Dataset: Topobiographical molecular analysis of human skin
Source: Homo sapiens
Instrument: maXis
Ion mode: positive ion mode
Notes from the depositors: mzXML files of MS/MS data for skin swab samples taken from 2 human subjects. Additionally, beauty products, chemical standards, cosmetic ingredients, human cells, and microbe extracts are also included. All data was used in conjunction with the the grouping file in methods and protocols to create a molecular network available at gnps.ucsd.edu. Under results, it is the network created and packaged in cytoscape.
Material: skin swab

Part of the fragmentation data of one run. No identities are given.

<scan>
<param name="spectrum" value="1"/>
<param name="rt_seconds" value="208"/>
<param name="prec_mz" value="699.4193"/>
<peak_mz>697.2421 133.0847 697.3839 696.8926 697.8995 343.1084 696.2365 437.2510 217.1171 689.3987</peak_mz>
<relInt>100.0 91.7 83.3 67.9 60.7 51.2 47.6 45.2 42.8 42.8</relInt>
</scan>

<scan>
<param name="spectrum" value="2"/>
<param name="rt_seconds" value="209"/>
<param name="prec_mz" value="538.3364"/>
<peak_mz>243.1505 265.1641 221.1386 177.1121 309.1932 133.0853 199.1239 287.1801 535.8195 353.2159</peak_mz>
<relInt>100.0 99.5 99.0 85.3 71.6 64.0 59.2 46.9 46.9 32.2</relInt>
</scan>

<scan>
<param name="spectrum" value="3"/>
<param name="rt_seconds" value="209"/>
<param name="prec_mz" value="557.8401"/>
<peak_mz>557.8322 555.3549 555.8546 546.8418 549.3171 177.1108 547.3423 549.8156 133.0856 547.8484</peak_mz>
<relInt>100.0 54.3 40.3 20.6 11.8 7.4 5.5 4.1 3.9 3.7</relInt>
</scan>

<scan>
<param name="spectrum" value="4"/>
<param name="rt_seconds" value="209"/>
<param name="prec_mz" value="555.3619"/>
<peak_mz>555.3552 546.8423 549.8248 549.3170 547.8427 547.3453 133.0847 177.1125 166.0882 124.0807</peak_mz>
<relInt>100.0 30.8 17.5 16.3 15.0 13.7 9.5 7.2 6.2 5.7</relInt>
</scan>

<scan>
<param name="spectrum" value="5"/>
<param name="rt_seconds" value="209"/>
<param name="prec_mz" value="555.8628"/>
<peak_mz>555.8561 547.3391 549.3191 546.8401 133.0856 549.8170 547.8475 177.1136 553.3327 548.3372</peak_mz>
<relInt>100.0 44.4 40.0 34.1 22.4 20.2 18.1 13.9 11.7 11.2</relInt>
</scan>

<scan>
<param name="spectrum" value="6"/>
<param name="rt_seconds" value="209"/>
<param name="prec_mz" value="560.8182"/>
<peak_mz>558.3311 560.8106 557.8315 558.8359 133.0850 549.8168 549.3207 550.3124 137.0764 337.1029</peak_mz>
<relInt>100.0 98.9 82.0 44.6 25.3 23.2 19.1 13.0 10.4 10.2</relInt>
</scan>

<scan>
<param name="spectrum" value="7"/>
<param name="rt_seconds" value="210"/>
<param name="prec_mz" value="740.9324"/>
<peak_mz>740.9267 738.4513 738.9524 133.0868 729.9355 730.9286 739.3279 525.2866 437.2358 730.4430</peak_mz>
<relInt>100.0 87.8 55.6 29.1 25.1 24.3 22.0 19.3 17.7 15.9</relInt>
</scan>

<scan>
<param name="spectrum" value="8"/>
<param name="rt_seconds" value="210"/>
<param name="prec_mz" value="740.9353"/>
<peak_mz>740.9244 738.4481 738.9514 133.0870 739.3070 729.9324 437.2416 481.2673 177.1105 732.4108</peak_mz>
<relInt>100.0 46.4 42.5 23.8 17.7 17.1 15.2 14.9 14.6 14.6</relInt>
</scan>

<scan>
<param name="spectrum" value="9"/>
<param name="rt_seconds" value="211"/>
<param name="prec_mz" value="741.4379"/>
<peak_mz>741.4291 738.9478 738.4488 739.4565 525.2852 133.0860 739.2244 729.9378 437.2339 281.1509</peak_mz>
<relInt>100.0 78.6 56.0 56.0 45.9 41.5 35.2 34.6 26.4 22.6</relInt>
</scan>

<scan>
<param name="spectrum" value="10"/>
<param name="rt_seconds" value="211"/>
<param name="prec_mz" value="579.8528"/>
<peak_mz>577.3675 577.8657 568.8528 133.0852 571.3326 569.3510 177.1116 571.8310 578.2300 570.3643</peak_mz>
<relInt>100.0 64.1 23.9 19.2 16.2 12.8 11.2 10.7 7.3 6.9</relInt>
</scan>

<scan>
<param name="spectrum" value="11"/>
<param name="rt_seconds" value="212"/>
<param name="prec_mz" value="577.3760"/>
<peak_mz>133.0851 568.8511 569.3582 177.1127 571.3373 569.8561 365.1401 337.1089 575.2001 494.1775</peak_mz>
<relInt>100.0 79.4 59.6 53.7 52.2 37.5 30.1 27.9 26.5 23.5</relInt>
</scan>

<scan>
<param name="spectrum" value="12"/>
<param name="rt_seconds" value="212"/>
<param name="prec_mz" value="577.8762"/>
<peak_mz>568.8475 571.3321 569.3624 575.2486 133.0864 146.0930 177.1134 569.8507 571.8381 131.0711</peak_mz>
<relInt>100.0 71.4 52.6 42.8 38.3 35.3 34.6 30.1 27.8 26.3</relInt>
</scan>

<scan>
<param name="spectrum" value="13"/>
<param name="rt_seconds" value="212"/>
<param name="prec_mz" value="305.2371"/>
<peak_mz>251.2015 131.0487 107.0485 252.2034 233.1895 105.0678 109.1018 139.1102 215.1775 269.2146</peak_mz>
<relInt>100.0 42.6 41.6 31.4 21.6 18.6 18.2 16.2 14.5 14.5</relInt>
</scan>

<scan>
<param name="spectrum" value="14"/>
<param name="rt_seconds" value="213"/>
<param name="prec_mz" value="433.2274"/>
<peak_mz>307.1694 107.0485 187.1109 361.1791 131.0488 308.1729 349.1772 145.0636 133.0661 362.1801</peak_mz>
<relInt>100.0 39.0 29.6 28.1 19.5 19.3 17.3 14.2 11.1 9.8</relInt>
</scan>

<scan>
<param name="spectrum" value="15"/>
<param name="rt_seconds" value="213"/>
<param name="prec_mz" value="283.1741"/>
<peak_mz>107.0493 189.1287 147.0760 167.0734 281.1502 125.0961 213.0901 123.0443 115.0540 247.1648</peak_mz>
<relInt>100.0 23.5 8.4 7.7 7.4 6.7 6.0 5.8 5.6 5.6</relInt>
</scan>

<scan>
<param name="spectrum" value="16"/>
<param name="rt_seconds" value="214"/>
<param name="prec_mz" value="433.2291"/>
<peak_mz>307.1693 349.1828 107.0506 187.1107 131.0484 159.0766 362.1833 147.0796 308.1712 199.1094</peak_mz>
<relInt>100.0 59.3 38.7 36.0 29.3 25.6 21.9 17.5 16.5 15.1</relInt>
</scan>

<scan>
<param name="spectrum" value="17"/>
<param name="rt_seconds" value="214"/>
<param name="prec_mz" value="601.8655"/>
<peak_mz>601.8577 599.3797 599.8829 590.8659 593.8402 133.0872 177.1097 397.9849 591.3635 598.7485</peak_mz>
<relInt>100.0 42.3 33.3 15.2 12.7 8.9 6.4 5.4 5.2 5.2</relInt>
</scan>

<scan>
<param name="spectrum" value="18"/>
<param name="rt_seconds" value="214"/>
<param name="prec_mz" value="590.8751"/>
<peak_mz>133.0876 589.3101 177.1120 230.1527 395.2133 568.8593 245.1535 338.7139 363.2066 374.1416</peak_mz>
<relInt>100.0 95.1 75.4 47.5 45.9 45.9 44.3 44.3 44.3 44.3</relInt>
</scan>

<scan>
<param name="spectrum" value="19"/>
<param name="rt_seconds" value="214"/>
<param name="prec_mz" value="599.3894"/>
<peak_mz>599.3809 166.0895 590.8707 597.3613 308.1712 597.2336 597.3137 591.3706 595.3063 511.9081</peak_mz>
<relInt>100.0 13.4 13.1 12.8 10.9 9.7 9.7 9.5 8.1 7.8</relInt>
</scan>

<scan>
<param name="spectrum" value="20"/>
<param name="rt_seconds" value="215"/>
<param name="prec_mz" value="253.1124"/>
<peak_mz>253.1085 170.0481 153.0208 251.1235 125.1085 184.1577 177.1018 155.0215 178.0940 172.0455</peak_mz>
<relInt>100.0 35.3 31.9 20.0 18.8 15.0 13.7 12.2 12.2 11.2</relInt>
</scan>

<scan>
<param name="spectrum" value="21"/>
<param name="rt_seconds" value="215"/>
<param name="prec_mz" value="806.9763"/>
<peak_mz>806.9654 804.9960 804.4895 133.0876 804.2949 177.1110 595.7091 733.4449 349.1803 611.3530</peak_mz>
<relInt>100.0 37.4 32.8 21.2 14.9 14.5 14.5 13.3 12.9 12.5</relInt>
</scan>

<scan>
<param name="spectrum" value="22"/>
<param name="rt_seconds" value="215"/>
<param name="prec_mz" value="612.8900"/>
<peak_mz>133.0871 177.1107 102.0663 610.8541 611.3366 299.1560 571.3326 210.1229 397.2362 606.9172</peak_mz>
<relInt>100.0 75.7 73.0 60.8 58.1 52.7 48.6 47.3 44.6 43.2</relInt>
</scan>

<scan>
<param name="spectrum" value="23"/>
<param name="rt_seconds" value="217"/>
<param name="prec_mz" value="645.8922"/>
<peak_mz>643.4045 643.9092 133.0871 643.6544 643.3210 644.3591 635.3892 177.1104 399.1557 643.9869</peak_mz>
<relInt>100.0 61.0 23.3 22.3 21.0 15.1 12.1 11.8 11.8 11.8</relInt>
</scan>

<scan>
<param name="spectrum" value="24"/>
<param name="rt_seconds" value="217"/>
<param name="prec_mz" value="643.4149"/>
<peak_mz>637.3806 641.2886 635.8953 134.0900 144.0791 593.3190 258.0857 337.0988 390.7479 141.0949</peak_mz>
<relInt>100.0 94.2 91.4 80.0 77.1 74.3 71.4 71.4 71.4 68.5</relInt>
</scan>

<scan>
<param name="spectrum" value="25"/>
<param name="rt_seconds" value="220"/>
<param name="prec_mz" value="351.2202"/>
<peak_mz>349.1974 349.1612 153.0884 293.1268 139.0409 121.0675 97.0685 288.0668 298.1896 193.0822</peak_mz>
<relInt>100.0 30.9 27.0 23.8 22.2 21.4 20.6 19.8 18.3 17.5</relInt>
</scan>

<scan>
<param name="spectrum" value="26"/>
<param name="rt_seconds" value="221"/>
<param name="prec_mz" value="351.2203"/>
<peak_mz>349.1991 183.0999 317.2079 149.0613 113.0602 144.1006 231.0918 233.0848 335.2122 181.1261</peak_mz>
<relInt>100.0 32.6 25.8 19.7 18.2 18.2 18.2 18.2 18.2 17.4</relInt>
</scan>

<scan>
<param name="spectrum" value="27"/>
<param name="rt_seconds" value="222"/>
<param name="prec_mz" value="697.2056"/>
<peak_mz>389.1241 390.1279 391.1034 695.2277 331.0800 356.0934 177.1098 328.0942 373.0913 361.0625</peak_mz>
<relInt>100.0 33.3 25.4 23.1 20.8 20.5 17.5 15.8 15.5 14.2</relInt>
</scan>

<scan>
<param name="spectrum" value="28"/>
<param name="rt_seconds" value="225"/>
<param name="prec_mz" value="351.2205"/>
<peak_mz>349.1979 211.1379 109.0647 123.1148 231.1370 123.0773 227.1015 235.1288 110.0678 217.0759</peak_mz>
<relInt>100.0 31.1 22.1 20.5 18.9 18.0 18.0 18.0 17.2 17.2</relInt>
</scan>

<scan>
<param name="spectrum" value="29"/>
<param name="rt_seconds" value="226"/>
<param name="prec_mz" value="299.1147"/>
<peak_mz>299.1106 279.1366 297.1463 199.0783 211.0628 271.0803 257.2459 238.0966 237.0919 239.1087</peak_mz>
<relInt>100.0 12.5 10.0 6.7 6.6 6.4 5.9 4.9 3.7 3.4</relInt>
</scan>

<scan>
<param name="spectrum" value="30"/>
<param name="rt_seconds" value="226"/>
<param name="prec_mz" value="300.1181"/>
<peak_mz>300.1137 257.2506 298.1525 238.0943 198.0728 111.1153 202.9905 267.1940 127.0750 151.0730</peak_mz>
<relInt>100.0 52.7 34.6 32.7 21.8 20.9 20.9 20.9 20.0 20.0</relInt>
</scan>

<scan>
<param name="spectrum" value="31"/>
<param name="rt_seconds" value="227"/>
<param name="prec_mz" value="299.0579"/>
<peak_mz>297.0564 160.9737 158.9763 255.0087 257.0074 202.9849 176.0389 200.9868 109.0757 162.9729</peak_mz>
<relInt>100.0 19.0 15.4 9.9 9.1 8.9 8.2 6.8 6.1 3.0</relInt>
</scan>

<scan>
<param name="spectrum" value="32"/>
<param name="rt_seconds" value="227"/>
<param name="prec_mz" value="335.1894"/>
<peak_mz>137.0614 179.0754 201.1005 248.0570 298.1447 175.1215 192.0723 248.0883 277.1461 141.0217</peak_mz>
<relInt>100.0 100.0 96.3 85.2 85.2 81.5 81.5 81.5 81.5 77.8</relInt>
</scan>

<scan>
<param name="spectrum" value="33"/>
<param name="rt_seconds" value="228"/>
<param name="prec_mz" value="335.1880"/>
<peak_mz>150.0630 149.0612 195.1040 202.1083 238.9211 275.1657 129.0526 217.0641 299.1996 186.1288</peak_mz>
<relInt>100.0 97.2 75.0 75.0 75.0 75.0 72.2 72.2 72.2 69.5</relInt>
</scan>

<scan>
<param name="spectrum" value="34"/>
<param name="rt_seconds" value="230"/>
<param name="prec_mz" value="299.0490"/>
<peak_mz>297.0553 299.0529 257.2477 158.9754 200.9912 267.1582 213.0060 239.2376 257.0096 271.0818</peak_mz>
<relInt>100.0 73.3 27.3 24.9 14.5 13.5 12.8 11.8 11.8 10.7</relInt>
</scan>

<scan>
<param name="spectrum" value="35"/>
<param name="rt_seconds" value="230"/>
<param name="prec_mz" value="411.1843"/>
<peak_mz>217.0846 218.0860 311.1161 223.0781 281.1675 409.2189 305.0610 105.0366 359.1132 219.0886</peak_mz>
<relInt>100.0 12.3 4.4 3.7 3.4 3.4 3.2 2.9 2.8 2.6</relInt>
</scan>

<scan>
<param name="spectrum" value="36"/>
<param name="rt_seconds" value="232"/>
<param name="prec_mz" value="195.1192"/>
<peak_mz>105.0336 123.0445 177.0950 125.0364 139.0530 106.0358 107.0889 121.0456 167.0927 119.0307</peak_mz>
<relInt>100.0 18.4 9.9 7.3 6.9 6.8 5.5 4.4 4.4 4.0</relInt>
</scan>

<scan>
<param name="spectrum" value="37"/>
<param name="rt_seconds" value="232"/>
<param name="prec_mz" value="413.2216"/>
<peak_mz>413.2165 411.1978 157.0968 359.2693 186.0855 361.0992 392.1877 259.0864 151.0388 245.1418</peak_mz>
<relInt>100.0 17.1 12.8 12.8 11.7 11.7 11.3 10.9 10.5 10.5</relInt>
</scan>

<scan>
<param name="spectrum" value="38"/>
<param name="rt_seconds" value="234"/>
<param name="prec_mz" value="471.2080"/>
<peak_mz>309.1492 310.1506 261.1149 235.0773 252.0779 195.0986 162.0704 226.0691 339.1496 369.2409</peak_mz>
<relInt>100.0 21.5 15.2 9.5 8.6 7.6 6.3 6.3 5.7 5.3</relInt>
</scan>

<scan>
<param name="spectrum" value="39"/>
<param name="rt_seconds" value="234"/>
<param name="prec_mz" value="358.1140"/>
<peak_mz>117.0582 113.0708 300.0666 153.0345 105.0342 302.0609 163.0737 188.0030 163.0035 136.0084</peak_mz>
<relInt>100.0 73.1 73.1 61.3 49.4 40.8 38.7 38.7 37.6 36.6</relInt>
</scan>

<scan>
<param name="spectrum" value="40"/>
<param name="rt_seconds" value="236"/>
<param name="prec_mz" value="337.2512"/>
<peak_mz>337.2469 279.2378 234.1817 126.0527 335.1801 235.1854 163.1164 335.2211 280.2422 283.1812</peak_mz>
<relInt>100.0 26.8 25.5 21.3 18.3 16.2 13.2 13.2 11.9 11.1</relInt>
</scan>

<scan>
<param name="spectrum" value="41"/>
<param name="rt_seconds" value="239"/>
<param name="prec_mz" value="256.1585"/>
<peak_mz>163.0754 105.0332 164.0789 239.1276 212.2058 148.1137 197.0089 200.0587 125.0593 189.0889</peak_mz>
<relInt>100.0 37.0 15.8 4.4 3.0 2.8 2.6 2.6 2.5 2.5</relInt>
</scan>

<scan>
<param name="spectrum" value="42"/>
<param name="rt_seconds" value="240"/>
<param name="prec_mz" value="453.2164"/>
<peak_mz>453.2110 451.2672 335.1866 262.1161 127.0750 245.1462 309.1744 124.0807 139.0432 349.1852</peak_mz>
<relInt>100.0 58.1 22.4 14.7 9.2 9.2 9.2 8.8 8.8 8.8</relInt>
</scan>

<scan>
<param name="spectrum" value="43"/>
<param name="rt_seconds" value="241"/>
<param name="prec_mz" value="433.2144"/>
<peak_mz>389.1805 155.0712 227.1273 217.1065 401.2169 413.2173 231.1230 127.0782 390.1839 245.1398</peak_mz>
<relInt>100.0 89.8 47.7 44.0 43.5 33.3 31.9 31.0 28.7 21.3</relInt>
</scan>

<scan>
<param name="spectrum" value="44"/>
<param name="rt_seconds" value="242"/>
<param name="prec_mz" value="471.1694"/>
<peak_mz>471.1630 261.1116 155.1094 469.2372 175.1082 211.0689 140.0694 181.0536 149.0999 225.1102</peak_mz>
<relInt>100.0 20.5 11.0 7.9 6.9 6.4 6.1 6.1 5.9 5.9</relInt>
</scan>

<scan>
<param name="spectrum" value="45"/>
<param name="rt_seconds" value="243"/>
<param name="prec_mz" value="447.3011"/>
<peak_mz>433.2066 155.0704 434.2076 111.0438 413.2140 447.2982 389.1759 156.0816 261.1114 189.1105</peak_mz>
<relInt>100.0 21.7 13.6 10.5 8.5 8.3 6.9 5.1 4.9 4.3</relInt>
</scan>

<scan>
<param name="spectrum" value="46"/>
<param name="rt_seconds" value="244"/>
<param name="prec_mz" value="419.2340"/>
<peak_mz>401.2164 227.1275 213.1136 383.2084 245.1374 419.2395 231.1243 402.2229 189.1115 228.1286</peak_mz>
<relInt>100.0 54.1 45.5 45.0 42.1 20.8 19.6 14.9 14.7 13.5</relInt>
</scan>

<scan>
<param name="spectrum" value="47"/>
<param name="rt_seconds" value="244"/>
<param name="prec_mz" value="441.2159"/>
<peak_mz>439.2390 215.1298 261.1024 201.1737 158.1012 251.1413 167.1041 233.1269 241.1418 263.1695</peak_mz>
<relInt>100.0 72.9 66.7 52.1 50.0 50.0 47.9 45.9 45.9 45.9</relInt>
</scan>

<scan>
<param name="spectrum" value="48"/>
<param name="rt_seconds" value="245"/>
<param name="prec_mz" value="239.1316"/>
<peak_mz>163.0753 105.0338 164.0789 106.0366 117.0988 123.0456</peak_mz>
<relInt>100.0 40.7 16.3 6.6 3.0 2.6</relInt>
</scan>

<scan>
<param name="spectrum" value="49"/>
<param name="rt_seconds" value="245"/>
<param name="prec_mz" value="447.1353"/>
<peak_mz>447.1301 331.0495 389.0835 328.0591 356.0503 211.0255 399.0763 394.2715 445.2440 261.1064</peak_mz>
<relInt>100.0 13.5 12.4 11.5 11.3 10.9 9.6 9.1 9.1 8.7</relInt>
</scan>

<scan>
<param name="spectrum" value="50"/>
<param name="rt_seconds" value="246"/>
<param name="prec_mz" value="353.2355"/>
<peak_mz>353.2309 351.2175 278.2217 254.1278 335.2360 81.0828 115.0539 297.2051 199.1347 215.1499</peak_mz>
<relInt>100.0 17.0 14.8 10.7 9.6 9.3 8.9 8.9 8.5 8.5</relInt>
</scan>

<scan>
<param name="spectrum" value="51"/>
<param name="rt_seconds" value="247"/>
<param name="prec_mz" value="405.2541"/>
<peak_mz>387.2378 217.1438 227.1276 388.2430 245.1373 369.2282 370.2270 189.1115 246.1412 125.0967</peak_mz>
<relInt>100.0 27.8 19.7 19.7 17.6 15.4 7.6 7.3 6.0 5.9</relInt>
</scan>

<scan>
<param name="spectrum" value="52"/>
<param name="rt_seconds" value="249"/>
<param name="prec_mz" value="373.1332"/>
<peak_mz>373.1282 315.0852 153.0184 327.0526 343.0842 185.1158 163.0729 299.0466 328.0583 298.0487</peak_mz>
<relInt>100.0 10.3 7.5 7.4 6.2 5.6 5.3 4.5 4.0 3.8</relInt>
</scan>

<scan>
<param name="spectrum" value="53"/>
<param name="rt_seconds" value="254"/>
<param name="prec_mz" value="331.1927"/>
<peak_mz>177.0895 105.0333 159.0782 149.0606 195.0997 221.1490 179.1037 149.0930 165.0751 275.2051</peak_mz>
<relInt>100.0 26.0 20.8 19.2 17.9 16.6 15.7 11.1 10.6 9.8</relInt>
</scan>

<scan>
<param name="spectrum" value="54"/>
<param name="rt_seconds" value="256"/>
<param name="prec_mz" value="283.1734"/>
<peak_mz>107.0496 189.1258 108.0523 133.0623 147.0793 205.1297 190.1331 94.0755 105.0291 125.1016</peak_mz>
<relInt>100.0 24.5 15.7 14.6 10.1 10.1 5.8 4.7 4.7 4.3</relInt>
</scan>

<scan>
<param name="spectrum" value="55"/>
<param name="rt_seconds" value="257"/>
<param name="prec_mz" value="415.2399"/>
<peak_mz>227.1279 171.1015 189.1114 400.2418 125.0963 381.2390 397.2263 199.1346 379.2492 245.1358</peak_mz>
<relInt>100.0 52.8 44.4 35.4 30.3 22.5 22.5 21.9 19.7 18.5</relInt>
</scan>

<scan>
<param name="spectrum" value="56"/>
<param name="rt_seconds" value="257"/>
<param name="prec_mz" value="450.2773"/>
<peak_mz>415.2323 245.1369 227.1263 397.2197 416.2331 228.1292 246.1431 97.1031 125.0943 107.0874</peak_mz>
<relInt>100.0 67.7 57.4 27.6 26.8 20.3 18.2 12.8 9.7 8.9</relInt>
</scan>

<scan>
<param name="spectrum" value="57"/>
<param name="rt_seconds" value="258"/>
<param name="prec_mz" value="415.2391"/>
<peak_mz>227.1289 189.1124 171.1025 397.2191 228.1272 125.0976 379.2462 209.1152 252.0843 113.0601</peak_mz>
<relInt>100.0 40.9 34.8 27.6 23.2 21.0 18.8 16.0 16.0 14.9</relInt>
</scan>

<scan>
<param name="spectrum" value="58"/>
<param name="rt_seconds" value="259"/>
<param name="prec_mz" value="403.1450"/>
<peak_mz>278.1290 260.1191 242.1077 401.1151 343.0550 181.0136 301.0630 229.1452 327.0466 276.0916</peak_mz>
<relInt>100.0 95.6 68.2 59.4 46.1 45.1 45.1 42.9 38.5 36.3</relInt>
</scan>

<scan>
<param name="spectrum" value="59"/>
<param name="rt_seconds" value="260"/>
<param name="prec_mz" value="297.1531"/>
<peak_mz>107.0488 133.0639 108.0535 109.0647 257.2474 276.0862 112.0793 239.1271 195.0651 233.0937</peak_mz>
<relInt>100.0 19.3 17.4 6.4 5.4 5.4 5.2 3.9 3.8 3.8</relInt>
</scan>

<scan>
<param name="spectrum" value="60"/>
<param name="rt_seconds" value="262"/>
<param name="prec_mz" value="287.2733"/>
<peak_mz>226.2165 287.2692 227.2182 270.2451 271.2468 123.1170 228.2232 236.1237 211.1241 276.1230</peak_mz>
<relInt>100.0 52.2 16.2 13.5 8.7 5.9 5.4 4.2 4.1 3.8</relInt>
</scan>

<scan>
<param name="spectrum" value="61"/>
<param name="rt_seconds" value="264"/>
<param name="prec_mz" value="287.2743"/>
<peak_mz>226.2158 227.2232 270.2397 269.1799 235.2049 285.2778 227.1272 126.1019 173.1564 119.0524</peak_mz>
<relInt>100.0 23.6 19.6 14.8 10.6 9.1 8.5 7.9 7.9 7.3</relInt>
</scan>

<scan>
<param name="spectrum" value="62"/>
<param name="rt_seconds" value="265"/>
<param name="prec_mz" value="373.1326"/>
<peak_mz>373.1281 153.0177 313.0722 327.0474 358.1115 371.2435 254.0579 271.0640 295.0583 299.0556</peak_mz>
<relInt>100.0 11.3 7.6 7.5 6.2 5.9 5.4 5.2 5.2 5.2</relInt>
</scan>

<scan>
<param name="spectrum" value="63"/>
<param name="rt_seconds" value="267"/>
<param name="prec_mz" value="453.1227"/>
<peak_mz>438.0888 451.2712 423.0657 451.2405 171.1193 182.0798 100.1085 191.2466 107.0847 252.1792</peak_mz>
<relInt>100.0 97.2 83.4 76.4 38.9 37.5 36.1 36.1 33.3 33.3</relInt>
</scan>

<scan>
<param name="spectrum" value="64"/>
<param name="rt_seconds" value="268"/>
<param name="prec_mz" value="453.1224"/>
<peak_mz>438.0876 451.2703 423.0764 209.1159 213.1308 352.1786 267.1712 113.1342 250.1438 359.1713</peak_mz>
<relInt>100.0 94.5 76.3 58.2 50.9 50.9 49.1 45.4 45.4 45.4</relInt>
</scan>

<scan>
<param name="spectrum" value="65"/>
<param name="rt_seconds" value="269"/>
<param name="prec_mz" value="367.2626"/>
<peak_mz>365.1348 133.0858 365.1973 273.1873 325.1997 169.0424 291.1048 293.0892 210.0335 285.1183</peak_mz>
<relInt>100.0 20.6 20.6 19.1 19.1 18.3 18.3 18.3 17.6 17.6</relInt>
</scan>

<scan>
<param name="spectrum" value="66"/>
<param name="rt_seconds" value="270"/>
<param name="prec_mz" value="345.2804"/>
<peak_mz>226.2167 227.2198</peak_mz>
<relInt>100.0 13.4</relInt>
</scan>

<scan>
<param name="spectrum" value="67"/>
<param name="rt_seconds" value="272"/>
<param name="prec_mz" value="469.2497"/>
<peak_mz>467.2672 321.2143 431.2836 107.9670 121.0411 164.9880 258.1462 439.7100 167.0707 257.1888</peak_mz>
<relInt>100.0 52.5 44.3 39.3 39.3 37.7 37.7 36.1 34.4 34.4</relInt>
</scan>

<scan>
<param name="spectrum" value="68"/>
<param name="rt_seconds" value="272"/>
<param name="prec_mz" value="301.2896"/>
<peak_mz>240.2330 301.2852 241.2354 299.3101 278.1253 242.2392 258.2454 242.1128 254.2438 249.1937</peak_mz>
<relInt>100.0 26.1 12.6 4.1 3.4 3.1 3.1 2.6 2.6 2.2</relInt>
</scan>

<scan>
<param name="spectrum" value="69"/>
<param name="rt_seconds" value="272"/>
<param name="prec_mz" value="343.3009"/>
<peak_mz>240.2327 241.2357 226.2155 343.2969 163.0751</peak_mz>
<relInt>100.0 15.6 14.7 6.3 4.5</relInt>
</scan>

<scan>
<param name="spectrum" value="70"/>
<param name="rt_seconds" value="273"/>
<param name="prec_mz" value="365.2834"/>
<peak_mz>307.2739 262.2146 126.0523 308.2711 240.2306 263.2219 363.2408 241.2331 362.7733 306.2633</peak_mz>
<relInt>100.0 73.9 37.6 36.2 22.7 21.3 13.2 11.2 9.5 8.6</relInt>
</scan>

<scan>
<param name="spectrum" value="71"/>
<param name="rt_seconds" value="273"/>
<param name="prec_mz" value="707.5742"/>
<peak_mz>707.5659 365.2787 307.2719 240.2315 262.2159 366.2822 308.2780 381.2388 135.0795 533.9157</peak_mz>
<relInt>100.0 66.7 35.3 28.5 18.0 17.3 9.6 7.4 6.7 5.4</relInt>
</scan>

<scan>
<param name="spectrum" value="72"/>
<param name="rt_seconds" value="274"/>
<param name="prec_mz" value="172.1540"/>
<peak_mz>172.1510 122.0879 128.1073 142.1209 156.1376 114.0911 163.0937 102.0574 155.1344 162.1328</peak_mz>
<relInt>100.0 10.1 8.3 7.6 7.4 6.4 6.4 5.5 5.5 5.5</relInt>
</scan>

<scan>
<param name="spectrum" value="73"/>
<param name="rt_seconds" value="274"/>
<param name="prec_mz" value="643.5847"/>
<peak_mz>240.2330 343.2955 344.2991 241.2354 301.2860 345.3046 302.2908 133.0859 183.1754 104.0717</peak_mz>
<relInt>100.0 87.4 29.9 19.1 18.3 14.4 6.9 6.0 5.3 3.8</relInt>
</scan>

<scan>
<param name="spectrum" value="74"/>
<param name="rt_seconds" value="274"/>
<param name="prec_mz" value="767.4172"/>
<peak_mz>365.2770 240.2335 366.2812 343.2939 307.2721 365.1397 126.0560 262.2144 308.2768 367.2849</peak_mz>
<relInt>100.0 30.5 22.6 8.3 8.2 5.8 4.9 4.5 3.6 3.1</relInt>
</scan>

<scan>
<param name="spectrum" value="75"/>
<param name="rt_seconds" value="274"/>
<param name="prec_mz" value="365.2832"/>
<peak_mz>307.2744 240.2305 262.2132 126.0533 241.2354 362.7703 209.1327 362.2639 242.2362 363.2731</peak_mz>
<relInt>100.0 96.3 61.8 55.1 43.6 39.4 30.9 24.2 22.4 21.2</relInt>
</scan>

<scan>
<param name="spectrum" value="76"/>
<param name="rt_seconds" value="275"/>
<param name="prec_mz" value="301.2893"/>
<peak_mz>240.2320 241.2346</peak_mz>
<relInt>100.0 19.2</relInt>
</scan>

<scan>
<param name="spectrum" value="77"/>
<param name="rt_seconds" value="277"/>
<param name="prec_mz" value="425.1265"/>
<peak_mz>410.0954 395.0710 423.2291 153.0956 406.3412 155.1021 198.9522 237.1450 369.2252 131.0864</peak_mz>
<relInt>100.0 99.0 32.3 28.1 28.1 26.0 25.0 25.0 25.0 22.9</relInt>
</scan>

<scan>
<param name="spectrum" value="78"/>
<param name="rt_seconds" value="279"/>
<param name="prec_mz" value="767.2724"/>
<peak_mz>365.0990 425.1195 395.0727 366.0992 335.0496 396.0740 426.1255 427.1241 365.1926 363.2026</peak_mz>
<relInt>100.0 96.0 52.0 44.3 16.1 12.6 12.6 12.1 10.6 8.7</relInt>
</scan>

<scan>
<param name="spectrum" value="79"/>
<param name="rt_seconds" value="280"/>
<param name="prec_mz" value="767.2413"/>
<peak_mz>365.0984 425.1198 426.1247 366.1036 335.0541 395.0754 367.1015 425.2152 396.0800 421.2112</peak_mz>
<relInt>100.0 71.6 22.3 20.1 12.5 6.9 5.3 5.2 4.9 4.9</relInt>
</scan>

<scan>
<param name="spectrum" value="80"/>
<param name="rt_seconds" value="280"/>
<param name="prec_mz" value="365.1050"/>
<peak_mz>350.0737 165.0647 335.0597 363.2563 351.0974 111.0797 323.0629 125.1015 131.0865 257.1571</peak_mz>
<relInt>100.0 58.2 58.2 53.8 40.3 35.8 35.8 34.3 34.3 34.3</relInt>
</scan>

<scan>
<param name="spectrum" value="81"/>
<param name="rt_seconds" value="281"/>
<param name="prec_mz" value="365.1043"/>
<peak_mz>365.0999 350.0758 363.2180 349.2132 349.0645 317.2078 243.1096 229.0472 307.2766 165.0803</peak_mz>
<relInt>100.0 9.9 9.1 8.0 7.6 7.1 6.3 5.8 5.4 5.2</relInt>
</scan>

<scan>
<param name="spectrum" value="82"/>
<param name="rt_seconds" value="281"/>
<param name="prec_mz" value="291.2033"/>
<peak_mz>273.1877 274.1930 95.0876 245.1962 147.1161 208.1133 189.0917 131.0751 101.0636 141.0879</peak_mz>
<relInt>100.0 23.9 12.7 12.7 10.6 7.7 7.4 7.1 6.8 6.8</relInt>
</scan>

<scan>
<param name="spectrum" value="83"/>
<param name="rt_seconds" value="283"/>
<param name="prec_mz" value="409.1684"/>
<peak_mz>275.1462 292.2731 407.2308 124.0276 144.0791 151.1513 101.0636 173.1278 373.2670 178.0781</peak_mz>
<relInt>100.0 100.0 96.1 92.3 92.3 92.3 88.4 88.4 88.4 84.6</relInt>
</scan>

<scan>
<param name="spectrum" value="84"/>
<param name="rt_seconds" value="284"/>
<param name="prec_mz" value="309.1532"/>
<peak_mz>309.1491 137.0604 185.0952 277.1208 133.0640 255.1003 147.0800 235.0742 229.0870 161.0597</peak_mz>
<relInt>100.0 16.3 16.1 13.7 13.0 12.4 11.9 11.9 11.7 11.1</relInt>
</scan>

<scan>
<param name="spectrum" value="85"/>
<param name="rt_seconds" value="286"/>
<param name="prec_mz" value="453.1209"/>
<peak_mz>453.1164 439.0976 451.2650 415.2223 450.2492 263.1696 433.2555 239.1301 286.2878 438.0934</peak_mz>
<relInt>100.0 14.0 13.3 11.4 11.4 10.3 10.0 9.2 9.2 9.2</relInt>
</scan>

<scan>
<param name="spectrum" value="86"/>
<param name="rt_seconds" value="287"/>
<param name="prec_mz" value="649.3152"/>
<peak_mz>649.3071 155.0714 217.1090 111.0456 617.6561 613.3625 171.1375 391.2103 617.3269 263.1148</peak_mz>
<relInt>100.0 30.6 24.1 14.9 11.1 9.6 9.3 9.3 9.3 9.0</relInt>
</scan>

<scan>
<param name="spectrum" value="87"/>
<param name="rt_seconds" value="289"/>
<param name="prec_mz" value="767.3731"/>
<peak_mz>335.2191 455.1304 337.1053 336.2217 425.0930 338.1061 333.1593 337.2342 291.1965 339.1116</peak_mz>
<relInt>100.0 25.9 25.1 17.8 12.0 7.6 7.1 6.7 6.2 6.2</relInt>
</scan>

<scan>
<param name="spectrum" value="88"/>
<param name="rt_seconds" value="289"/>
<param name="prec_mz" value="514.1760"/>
<peak_mz>455.1299 456.1327 367.0322 479.3321 251.1353 131.0842 243.1809 380.1276 235.1106 477.2861</peak_mz>
<relInt>100.0 27.4 16.3 9.9 9.5 9.1 9.1 9.1 8.3 8.3</relInt>
</scan>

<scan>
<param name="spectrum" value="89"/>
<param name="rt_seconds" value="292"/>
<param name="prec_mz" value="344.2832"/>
<peak_mz>344.2787 240.2338 163.0737 285.2072 183.1707 251.0029 293.2116 175.9917 174.9924 176.9931</peak_mz>
<relInt>100.0 51.2 22.3 21.0 14.0 13.5 13.2 10.7 9.9 9.9</relInt>
</scan>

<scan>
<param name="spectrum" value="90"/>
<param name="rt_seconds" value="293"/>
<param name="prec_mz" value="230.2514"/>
<peak_mz>230.2476 228.2669 212.2407 113.0623 146.9642 204.9702 95.0847 109.1011 116.0562 153.0834</peak_mz>
<relInt>100.0 14.5 8.2 5.3 4.9 4.7 4.5 4.5 4.5 4.5</relInt>
</scan>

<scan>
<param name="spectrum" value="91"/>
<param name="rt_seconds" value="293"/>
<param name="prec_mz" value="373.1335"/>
<peak_mz>300.0572 243.0661 339.0865 107.0847 244.0776 324.0586 201.9501 225.0579 163.0835 199.0252</peak_mz>
<relInt>100.0 78.5 68.6 62.8 56.9 54.9 51.0 51.0 49.0 47.1</relInt>
</scan>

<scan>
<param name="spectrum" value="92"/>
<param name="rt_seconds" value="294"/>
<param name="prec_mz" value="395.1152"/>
<peak_mz>380.0847 365.0610 393.2246 393.2623 255.1270 167.0425 105.0658 130.0574 261.7975 313.1276</peak_mz>
<relInt>100.0 46.8 44.2 41.6 33.8 32.5 31.2 29.9 29.9 29.9</relInt>
</scan>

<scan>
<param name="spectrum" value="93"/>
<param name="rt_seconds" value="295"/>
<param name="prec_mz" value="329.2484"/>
<peak_mz>130.0504 147.0778 129.0652 294.2812 149.0619 183.1734 329.2450 200.2031 277.2153 209.0837</peak_mz>
<relInt>100.0 55.7 53.1 37.9 21.9 18.6 16.0 15.0 13.9 10.8</relInt>
</scan>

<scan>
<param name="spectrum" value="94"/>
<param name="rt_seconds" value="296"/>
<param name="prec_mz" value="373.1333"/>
<peak_mz>373.1284 343.0802 358.1045 183.0295 229.0506 283.0591 211.0253 271.0611 226.0629 300.0617</peak_mz>
<relInt>100.0 11.3 9.8 9.2 5.3 5.1 4.8 2.9 2.8 2.7</relInt>
</scan>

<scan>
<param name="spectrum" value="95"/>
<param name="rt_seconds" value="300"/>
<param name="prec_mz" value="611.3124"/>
<peak_mz>611.3035 597.3500 609.3397 299.2133 229.1614 576.3873 593.3599 107.0518 125.0481 352.2493</peak_mz>
<relInt>100.0 14.3 12.2 9.7 9.0 9.0 9.0 8.6 8.6 8.6</relInt>
</scan>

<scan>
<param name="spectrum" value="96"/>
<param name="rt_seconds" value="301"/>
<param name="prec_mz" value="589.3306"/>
<peak_mz>553.3000 401.2177 227.1275 383.2059 571.3084 415.2347 213.1120 397.2210 572.3164 402.2215</peak_mz>
<relInt>100.0 95.7 91.1 68.2 63.9 60.7 51.8 33.6 31.8 22.9</relInt>
</scan>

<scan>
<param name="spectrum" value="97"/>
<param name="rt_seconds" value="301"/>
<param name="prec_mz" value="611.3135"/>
<peak_mz>611.3069 365.1317 209.0981 540.0983 552.3417 171.9161 175.1426 143.0880 91.0514 351.1867</peak_mz>
<relInt>100.0 9.2 8.3 8.0 8.0 7.6 7.6 7.3 7.0 7.0</relInt>
</scan>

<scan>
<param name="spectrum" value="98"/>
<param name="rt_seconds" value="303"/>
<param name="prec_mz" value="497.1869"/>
<peak_mz>367.1655 320.1821 184.0786 317.1724 137.0996 113.0602 145.1023 211.1357 345.0146 386.1986</peak_mz>
<relInt>100.0 89.7 86.3 86.3 79.3 75.9 75.9 75.9 75.9 75.9</relInt>
</scan>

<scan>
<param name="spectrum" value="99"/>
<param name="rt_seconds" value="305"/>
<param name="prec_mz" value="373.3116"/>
<peak_mz>254.2485 255.2516 327.3077</peak_mz>
<relInt>100.0 18.1 2.5</relInt>
</scan>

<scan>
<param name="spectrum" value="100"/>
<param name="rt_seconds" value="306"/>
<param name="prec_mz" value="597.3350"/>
<peak_mz>595.3418 542.7215 281.1009 442.1945 173.0519 209.1845 436.2404 510.6180 580.3638 165.0520</peak_mz>
<relInt>100.0 21.7 20.0 20.0 19.2 19.2 19.2 19.2 18.3 17.5</relInt>
</scan>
